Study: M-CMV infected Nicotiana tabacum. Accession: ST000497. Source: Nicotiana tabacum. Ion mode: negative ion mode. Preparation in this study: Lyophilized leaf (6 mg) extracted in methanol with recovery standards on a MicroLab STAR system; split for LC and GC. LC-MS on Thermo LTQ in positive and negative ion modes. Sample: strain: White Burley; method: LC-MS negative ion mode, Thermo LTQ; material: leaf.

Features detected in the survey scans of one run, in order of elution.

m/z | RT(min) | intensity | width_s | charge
515.0 | 2.47 | 5.6e3 | 3 | 1
351.1 | 2.50 | 1.8e4 | 2 | 1
126.1 | 2.57 | 1.8e4 | 3 | -
467.2 | 2.58 | 1.3e4 | 2 | 1
125.1 | 2.58 | 4.7e3 | 3 | -
342.2 | 2.63 | 2.4e4 | 2 | 1
467.2 | 2.68 | 6.1e3 | 2 | 1
319.0 | 2.69 | 5.0e4 | 2 | 1
235.1 | 2.71 | 5.7e3 | 2 | -
319.0 | 2.74 | 3.5e4 | 2 | 1
175.1 | 2.74 | 5.3e3 | 3 | 1
303.1 | 2.86 | 5.1e3 | 2 | 1
819.0 | 2.88 | 5.7e3 | 3 | 1
686.3 | 2.92 | 8.2e4 | 2 | 1
198.0 | 2.93 | 1.5e6 | 2 | 1
200.0 | 2.93 | 4.7e5 | 2 | 1
396.9 | 2.93 | 1.9e5 | 2 | 1
398.9 | 2.93 | 1.2e5 | 2 | 1
396.3 | 2.93 | 2.0e4 | 3 | -
419.1 | 2.93 | 1.4e4 | 2 | 1
821.1 | 2.93 | 9.9e3 | 2 | 1
634.2 | 2.93 | 9.3e3 | 2 | 1
600.1 | 2.93 | 9.1e3 | 2 | 1
620.2 | 2.93 | 8.9e3 | 2 | 1
618.2 | 2.93 | 8.6e3 | 2 | 1
636.2 | 2.93 | 8.5e3 | 2 | 1
819.0 | 2.93 | 8.1e3 | 2 | 1
421.2 | 2.93 | 8.1e3 | 2 | 1
90.3 | 2.93 | 6.3e3 | 3 | -
234.1 | 2.93 | 6.1e3 | 3 | -
236.0 | 2.93 | 5.1e3 | 2 | -
823.1 | 2.93 | 4.7e3 | 4 | 1
602.1 | 2.93 | 4.7e3 | 2 | -
243.7 | 2.94 | 2.0e4 | 2 | 1
468.0 | 2.94 | 1.2e4 | 2 | 1
282.0 | 2.94 | 8.9e3 | 3 | -
269.1 | 2.95 | 8.5e3 | 2 | 1
702.3 | 2.96 | 4.0e4 | 2 | 1
682.1 | 2.98 | 7.0e3 | 2 | 1
681.2 | 3.00 | 7.3e3 | 3 | -
366.2 | 3.00 | 5.7e3 | 3 | 1
331.1 | 3.01 | 9.0e3 | 2 | 1
255.2 | 3.04 | 2.3e4 | 3 | 1
188.9 | 3.04 | 1.0e4 | 2 | 1
191.0 | 3.04 | 6.5e3 | 2 | 1
146.0 | 3.04 | 4.9e3 | 13 | -
350.2 | 3.07 | 2.9e4 | 3 | 1
716.3 | 3.08 | 8.2e3 | 2 | 1
551.3 | 3.08 | 6.7e3 | 2 | 1
686.3 | 3.09 | 5.1e4 | 2 | 1
702.3 | 3.09 | 1.6e4 | 3 | 1
385.2 | 3.09 | 1.4e4 | 2 | 1
387.2 | 3.13 | 2.2e4 | 2 | 1
431.0 | 3.13 | 1.9e4 | 2 | 1
242.1 | 3.17 | 3.8e5 | 2 | 1
244.0 | 3.17 | 3.4e5 | 2 | 1
486.9 | 3.17 | 5.3e4 | 2 | 1
484.9 | 3.17 | 2.7e4 | 2 | 1
488.8 | 3.17 | 2.5e4 | 1 | 1
484.2 | 3.17 | 9.0e3 | 2 | -
509.1 | 3.17 | 6.5e3 | 2 | 1
779.8 | 3.18 | 2.3e4 | 3 | 1
777.8 | 3.18 | 2.0e4 | 2 | 1
625.0 | 3.19 | 7.8e3 | 2 | 1
627.0 | 3.19 | 7.6e3 | 2 | 1
350.2 | 3.19 | 6.3e3 | 2 | 1
777.2 | 3.19 | 5.5e3 | 2 | -
725.4 | 3.20 | 1.0e4 | 2 | 1
229.1 | 3.22 | 8.2e3 | 3 | 1
684.3 | 3.22 | 6.2e3 | 3 | 1
698.4 | 3.24 | 4.3e4 | 2 | 1
535.2 | 3.25 | 6.8e4 | 3 | 1
598.1 | 3.25 | 1.8e4 | 3 | 1
571.1 | 3.25 | 5.2e3 | 3 | 1
475.3 | 3.31 | 5.7e3 | 2 | 1
805.4 | 3.31 | 5.0e3 | 3 | 1
837.4 | 3.32 | 1.0e4 | 3 | 1
803.1 | 3.33 | 6.8e3 | 2 | 1
700.4 | 3.35 | 1.2e4 | 2 | 1
821.3 | 3.36 | 4.8e3 | 3 | 1
417.3 | 3.37 | 6.7e3 | 3 | 1
449.2 | 3.45 | 8.6e4 | 2 | 1
837.3 | 3.46 | 5.7e3 | 2 | 1
221.1 | 3.46 | 5.0e3 | 3 | -
411.1 | 3.47 | 3.3e4 | 2 | 1
454.9 | 3.47 | 2.8e4 | 3 | -
220.8 | 3.47 | 7.9e3 | 4 | -
518.1 | 3.47 | 6.3e3 | 2 | 1
684.4 | 3.52 | 1.1e4 | 2 | 1
144.2 | 3.54 | 5.4e3 | 3 | -
343.2 | 3.54 | 4.9e3 | 3 | 1
884.3 | 3.55 | 6.5e3 | 2 | 1
238.9 | 3.56 | 5.3e3 | 2 | 1
490.4 | 3.59 | 1.1e4 | 3 | 1
449.3 | 3.60 | 7.8e3 | 2 | 1
431.3 | 3.64 | 1.4e4 | 2 | 1
413.2 | 3.64 | 1.3e4 | 2 | 1
228.2 | 3.64 | 5.4e3 | 2 | -
821.3 | 3.66 | 6.5e4 | 2 | 1
488.4 | 3.70 | 4.8e3 | 2 | 1
